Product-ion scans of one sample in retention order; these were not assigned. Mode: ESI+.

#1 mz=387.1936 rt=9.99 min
<peaks>
[80.9481]=16
[90.9618]=13
[90.9786]=12
[135.0058]=22
[174.1273]=14
[218.9217]=14
[299.1457]=15
[341.1925]=33
[356.1788]=13
[385.2617]=100
</peaks>

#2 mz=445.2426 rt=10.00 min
<peaks>
[107.9649]=11
[135.0403]=4
[190.0928]=4
[290.8243]=5
[341.1930]=5
[387.1977]=6
[399.2343]=29
[428.2141]=6
[443.3358]=26
[445.2393]=100
</peaks>

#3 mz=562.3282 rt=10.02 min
<peaks>
[282.2776]=29
[310.3024]=24
[469.3123]=16
[515.3233]=31
[559.3802]=100
[559.5067]=40
[559.8727]=23
[560.3879]=56
[560.5154]=25
[562.3286]=84
</peaks>

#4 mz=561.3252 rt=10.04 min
<peaks>
[90.9796]=7
[209.1169]=7
[301.1105]=4
[310.3170]=5
[515.3243]=5
[516.3187]=8
[559.3817]=64
[559.4277]=11
[559.5192]=37
[561.3262]=100
</peaks>

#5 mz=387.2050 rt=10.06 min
<peaks>
[75.1035]=5
[82.9493]=4
[95.0526]=4
[147.0055]=3
[339.3571]=3
[341.1947]=16
[385.2212]=4
[385.2609]=25
[385.2979]=3
[387.2002]=100
</peaks>

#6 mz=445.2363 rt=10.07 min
<peaks>
[90.9784]=4
[107.9680]=6
[138.0537]=4
[228.0973]=4
[284.2698]=5
[399.2357]=15
[400.2418]=5
[443.2546]=7
[443.3310]=40
[445.2415]=100
</peaks>

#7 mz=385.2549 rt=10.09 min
<peaks>
[80.9524]=15
[162.9922]=13
[169.9908]=13
[216.9237]=17
[238.1448]=16
[338.2969]=18
[383.1680]=13
[383.2796]=100
[383.3328]=17
[385.2569]=58
</peaks>

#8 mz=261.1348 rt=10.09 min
<peaks>
[82.9464]=75
[90.9777]=75
[133.9810]=69
[243.8883]=53
[259.1291]=100
</peaks>

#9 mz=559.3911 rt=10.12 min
<peaks>
[87.0452]=65
[132.9859]=36
[158.9421]=41
[261.1685]=32
[272.9660]=42
[311.2906]=77
[357.0610]=32
[511.4105]=37
[515.3190]=100
[556.3608]=55
</peaks>

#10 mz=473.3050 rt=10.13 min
<peaks>
[133.9341]=6
[232.9786]=6
[292.7156]=6
[336.9184]=4
[358.8794]=4
[427.2729]=5
[433.0080]=4
[471.2865]=15
[471.3300]=100
[473.3000]=19
</peaks>

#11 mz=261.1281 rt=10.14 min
<peaks>
[161.0869]=4
[206.8683]=4
[233.1255]=3
[261.1306]=100
</peaks>

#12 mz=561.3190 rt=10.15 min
<peaks>
[91.0664]=5
[280.2776]=6
[303.2509]=5
[515.3173]=9
[516.3519]=5
[522.5750]=5
[559.2659]=6
[559.3802]=77
[559.5146]=54
[561.3256]=100
</peaks>

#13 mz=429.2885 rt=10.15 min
<peaks>
[80.9472]=5
[183.1000]=5
[261.0709]=5
[289.1462]=6
[304.9498]=6
[314.8734]=6
[333.2224]=4
[383.3291]=4
[427.3022]=100
[427.3486]=4
</peaks>

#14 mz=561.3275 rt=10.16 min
<peaks>
[282.2834]=7
[310.3114]=13
[457.2620]=5
[501.3251]=4
[515.3229]=7
[536.8853]=4
[543.7886]=5
[559.3762]=79
[559.5197]=45
[561.3251]=100
</peaks>

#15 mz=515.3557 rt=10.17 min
<peaks>
[178.9965]=4
[277.0581]=4
[317.8111]=4
[327.1797]=4
[350.9907]=4
[472.9642]=4
[512.3526]=5
[512.5205]=9
[513.3718]=6
[515.3537]=100
</peaks>

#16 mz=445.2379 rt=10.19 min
<peaks>
[107.9698]=3
[201.0892]=3
[225.0435]=4
[226.9530]=3
[298.0142]=3
[375.2135]=3
[399.2329]=9
[443.2997]=18
[443.3344]=14
[445.2406]=100
</peaks>

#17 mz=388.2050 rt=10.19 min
<peaks>
[78.9803]=13
[191.0003]=12
[260.1580]=15
[299.7064]=13
[341.1996]=66
[342.1965]=15
[346.9923]=16
[366.9987]=14
[386.2650]=27
[388.2030]=100
</peaks>

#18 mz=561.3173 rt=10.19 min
<peaks>
[182.9100]=5
[282.2708]=12
[310.3020]=4
[399.2339]=6
[425.2242]=5
[515.3187]=12
[517.3281]=7
[559.3820]=95
[559.5206]=64
[561.3254]=100
</peaks>

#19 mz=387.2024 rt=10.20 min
<peaks>
[90.9760]=11
[107.9637]=7
[163.1121]=7
[283.1506]=10
[341.1926]=24
[367.1642]=8
[372.1227]=13
[385.2561]=46
[385.3865]=6
[387.2029]=100
</peaks>

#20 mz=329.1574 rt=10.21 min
<peaks>
[137.0977]=7
[158.9636]=10
[162.9073]=11
[163.0014]=7
[231.1223]=6
[259.0833]=5
[284.9396]=5
[293.2077]=9
[312.9616]=9
[329.1604]=100
</peaks>

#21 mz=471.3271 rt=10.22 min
<peaks>
[138.0521]=5
[228.1842]=5
[268.9886]=5
[373.1821]=5
[468.2421]=5
[468.4149]=9
[468.5423]=7
[469.1976]=7
[469.4282]=8
[471.3301]=100
</peaks>

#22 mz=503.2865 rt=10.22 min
<peaks>
[133.9845]=5
[175.1336]=4
[242.2870]=5
[399.2380]=9
[437.1944]=6
[457.2840]=8
[458.2753]=5
[501.3069]=9
[501.3415]=19
[503.2840]=100
</peaks>

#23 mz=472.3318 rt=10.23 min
<peaks>
[96.9217]=11
[133.0904]=12
[236.0673]=14
[287.1472]=15
[343.2130]=12
[409.1824]=15
[427.2658]=28
[449.2706]=11
[469.3653]=9
[472.3314]=100
</peaks>

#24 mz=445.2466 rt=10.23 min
<peaks>
[107.9675]=6
[147.0438]=4
[165.0891]=5
[203.1847]=5
[362.9471]=5
[399.2182]=11
[429.2469]=5
[434.0805]=8
[443.3353]=48
[445.2427]=100
</peaks>

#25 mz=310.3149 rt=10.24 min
<peaks>
[82.9451]=31
[95.0867]=48
[99.0438]=37
[165.1076]=49
[184.9025]=51
[212.1109]=51
[243.8203]=52
[243.9341]=34
[308.3548]=42
[310.3167]=100
</peaks>

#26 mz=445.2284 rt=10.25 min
<peaks>
[90.9760]=33
[113.9813]=20
[226.9490]=14
[227.2743]=12
[341.1954]=25
[382.9593]=13
[388.1832]=14
[399.2401]=63
[400.2322]=13
[443.3286]=100
</peaks>

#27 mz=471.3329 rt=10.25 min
<peaks>
[97.1008]=5
[117.0878]=4
[121.0240]=4
[124.1199]=5
[195.1404]=4
[333.0293]=4
[353.2568]=4
[397.3223]=4
[411.1548]=4
[471.3285]=100
</peaks>

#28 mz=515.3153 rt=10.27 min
<peaks>
[87.0474]=63
[177.1292]=76
[216.9568]=68
[218.9182]=71
[257.2691]=63
[351.1430]=71
[385.1864]=66
[495.4001]=90
[512.3773]=100
[513.3875]=78
</peaks>

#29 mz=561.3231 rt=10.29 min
<peaks>
[168.0722]=5
[458.3082]=5
[515.3157]=11
[516.3209]=6
[558.3781]=5
[559.1385]=6
[559.3815]=92
[559.4594]=5
[559.5178]=51
[561.3238]=100
</peaks>

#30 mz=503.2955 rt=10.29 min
<peaks>
[115.9672]=49
[151.1035]=36
[368.9951]=38
[380.0930]=35
[434.9738]=41
[457.2832]=72
[458.2715]=38
[463.0180]=44
[500.3647]=36
[501.3370]=100
</peaks>

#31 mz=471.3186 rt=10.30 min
<peaks>
[133.1031]=65
[223.0957]=74
[353.1725]=76
[386.9738]=61
[389.3236]=83
[453.2598]=76
[468.4238]=67
[468.5375]=100
[469.2617]=91
[469.3857]=70
</peaks>

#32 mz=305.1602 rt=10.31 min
<peaks>
[145.0161]=4
[159.1154]=7
[212.2373]=6
[235.2147]=5
[271.1180]=5
[300.3398]=4
[303.1358]=13
[303.3242]=5
[305.1578]=100
</peaks>

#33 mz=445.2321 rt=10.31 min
<peaks>
[107.9680]=17
[139.0164]=11
[217.0843]=13
[235.7827]=17
[353.1735]=14
[387.1872]=12
[399.2367]=31
[400.2411]=24
[443.2980]=100
[443.3301]=65
</peaks>

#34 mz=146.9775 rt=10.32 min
<peaks>
[82.9354]=6
[123.9649]=100
[133.9599]=27
[146.9790]=16
</peaks>

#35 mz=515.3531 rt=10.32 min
<peaks>
[86.1033]=5
[171.1439]=6
[181.9137]=6
[265.1753]=7
[277.0558]=5
[283.2672]=5
[304.9715]=6
[436.8746]=7
[513.4937]=5
[515.3550]=100
</peaks>

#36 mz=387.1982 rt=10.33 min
<peaks>
[82.9453]=5
[113.0603]=5
[326.9886]=4
[327.0074]=4
[331.1156]=4
[342.2051]=9
[385.2124]=4
[385.2488]=21
[385.2881]=6
[387.2003]=100
</peaks>

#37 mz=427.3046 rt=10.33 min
<peaks>
[200.9950]=4
[233.1797]=3
[425.1959]=4
[425.2760]=3
[425.3194]=4
[427.3048]=100
</peaks>

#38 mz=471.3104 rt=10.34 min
<peaks>
[133.0826]=42
[173.1391]=61
[179.0939]=65
[303.0274]=52
[328.1453]=48
[329.0812]=56
[426.2898]=48
[468.5501]=100
[469.2089]=44
[469.7817]=47
</peaks>

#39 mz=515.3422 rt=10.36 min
<peaks>
[82.9465]=56
[90.9793]=100
[123.0413]=50
[177.1156]=50
[281.0956]=60
[326.7558]=52
[357.1561]=68
[386.2421]=70
[432.9987]=52
[483.2694]=54
</peaks>

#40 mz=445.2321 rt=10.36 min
<peaks>
[183.0658]=25
[242.9235]=34
[308.9537]=35
[341.1883]=25
[354.2146]=28
[399.2343]=74
[400.2388]=47
[443.0023]=38
[443.3021]=100
[443.3317]=99
</peaks>

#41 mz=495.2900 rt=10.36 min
<peaks>
[89.0601]=14
[135.1146]=14
[158.9644]=26
[261.1736]=12
[449.0741]=13
[481.3285]=15
[492.5633]=22
[493.2242]=100
[493.3538]=14
[493.5362]=12
</peaks>

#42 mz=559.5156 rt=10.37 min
<peaks>
[87.0432]=9
[90.9780]=5
[145.0854]=5
[401.6833]=5
[457.2885]=5
[457.7907]=6
[513.3738]=9
[515.3113]=7
[516.3258]=6
[559.5206]=100
</peaks>

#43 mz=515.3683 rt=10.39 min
<peaks>
[87.0440]=79
[256.2829]=83
[280.9383]=79
[293.0689]=67
[369.2230]=76
[425.1885]=52
[445.2101]=57
[447.2853]=64
[512.5090]=100
[513.3367]=100
</peaks>

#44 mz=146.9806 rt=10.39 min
<peaks>
[105.9548]=8
[123.9644]=100
[131.9639]=5
[133.9606]=43
[146.9773]=18
</peaks>

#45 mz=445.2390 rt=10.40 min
<peaks>
[80.9480]=4
[95.0852]=4
[208.9573]=4
[278.0043]=5
[399.2402]=12
[400.2361]=6
[443.2662]=12
[443.3026]=12
[443.3357]=36
[445.2412]=100
</peaks>

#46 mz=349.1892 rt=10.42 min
<peaks>
[187.1330]=5
[281.0007]=9
[305.2709]=5
[347.1677]=12
[347.2950]=7
[349.1889]=100
</peaks>

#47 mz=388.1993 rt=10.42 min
<peaks>
[80.9494]=31
[82.0362]=38
[133.0885]=31
[263.0842]=33
[283.1588]=33
[341.2043]=100
[346.9794]=31
[386.2594]=47
[386.4164]=29
[388.2026]=58
</peaks>

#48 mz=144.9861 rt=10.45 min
<peaks>
[121.9678]=100
[123.5124]=2
[131.9619]=51
[144.9824]=46
</peaks>

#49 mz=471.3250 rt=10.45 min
<peaks>
[136.1252]=4
[170.0913]=3
[296.9389]=3
[369.3383]=5
[408.2372]=3
[468.4233]=11
[469.2115]=4
[469.2987]=4
[469.5303]=3
[471.3313]=100
</peaks>

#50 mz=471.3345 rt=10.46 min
<peaks>
[89.0688]=7
[101.0980]=6
[151.0954]=4
[210.0500]=7
[425.3040]=5
[468.3654]=8
[468.4084]=7
[469.2475]=10
[469.4223]=8
[471.3299]=100
</peaks>

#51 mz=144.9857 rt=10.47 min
<peaks>
[103.9519]=2
[121.9667]=100
[122.9712]=4
[123.9670]=4
[131.9623]=45
[144.9827]=42
</peaks>

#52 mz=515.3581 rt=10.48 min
<peaks>
[90.9782]=7
[140.0831]=6
[377.1959]=6
[452.9899]=7
[459.7990]=6
[469.3076]=16
[502.1141]=9
[512.4334]=6
[513.3312]=7
[515.3555]=100
</peaks>

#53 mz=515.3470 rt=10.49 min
<peaks>
[180.1116]=60
[349.1819]=72
[358.9920]=75
[377.0979]=70
[427.2730]=53
[446.9824]=48
[447.2304]=75
[469.3279]=45
[512.3907]=85
[513.3909]=100
</peaks>

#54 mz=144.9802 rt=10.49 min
<peaks>
[121.9673]=100
[123.9671]=4
[131.9357]=3
[131.9628]=25
[133.9629]=2
[144.9823]=13
</peaks>

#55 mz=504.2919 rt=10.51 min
<peaks>
[106.9636]=19
[140.9637]=17
[303.1236]=21
[321.2878]=22
[399.2074]=20
[399.2347]=21
[401.2502]=31
[457.2801]=100
[458.2731]=34
[504.2863]=96
</peaks>

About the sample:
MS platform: maXis
Study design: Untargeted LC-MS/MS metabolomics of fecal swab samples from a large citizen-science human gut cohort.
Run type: blank
Study: AmericanGut3K dataset
